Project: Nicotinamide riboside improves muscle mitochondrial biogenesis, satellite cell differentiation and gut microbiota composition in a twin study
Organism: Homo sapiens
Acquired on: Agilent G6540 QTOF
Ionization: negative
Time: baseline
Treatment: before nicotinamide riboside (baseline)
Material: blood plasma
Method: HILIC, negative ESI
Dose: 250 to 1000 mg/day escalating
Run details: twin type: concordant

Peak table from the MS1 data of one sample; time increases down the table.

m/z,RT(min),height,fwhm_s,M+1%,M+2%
482.999,6.66,8.5e2,7,-,-
572.998,6.66,8.3e2,46,-,-
707.005,6.66,8.1e2,14,-,-
308.998,6.67,1.1e3,57,-,-
420.996,6.67,8.1e2,18,-,-
466.997,6.68,9.6e2,20,-,-
296.996,6.68,9.5e2,13,-,-
583.060,6.69,1.1e3,3,-,-
237.050,6.69,1.0e3,4,-,-
434.991,6.69,9.5e2,8,-,-
350.996,6.69,9.3e2,5,-,-
453.124,6.69,8.5e2,2,-,-
356.998,6.70,1.3e3,21,-,-
352.992,6.70,8.9e2,7,-,-
578.997,6.70,8.4e2,6,-,-
689.010,6.70,8.3e2,4,-,-
478.994,6.70,8.1e2,20,-,-
358.995,6.71,1.2e3,42,-,-
244.987,6.71,1.1e3,76,-,-
581.008,6.71,1.0e3,5,-,-
334.995,6.71,9.2e2,10,-,-
511.001,6.71,8.7e2,32,-,-
599.007,6.71,8.6e2,3,-,-
230.988,6.72,9.9e2,10,-,-
615.007,6.72,9.7e2,6,-,-
627.007,6.72,8.2e2,15,-,-
630.998,6.72,8.1e2,18,-,-
508.997,6.72,8.0e2,22,-,-
464.996,6.74,8.3e2,11,-,-
585.001,6.75,8.6e2,12,-,-
338.998,6.75,8.2e2,8,-,-
550.996,6.76,8.4e2,47,-,-
645.003,6.76,8.3e2,9,-,-
541.002,6.76,8.1e2,7,-,-
687.002,6.77,8.1e2,18,-,-
444.991,6.77,8.1e2,11,-,-
637.002,6.78,9.4e2,26,-,-
350.992,6.78,8.7e2,5,-,-
534.998,6.78,8.6e2,4,-,-
682.999,6.78,8.2e2,19,-,-
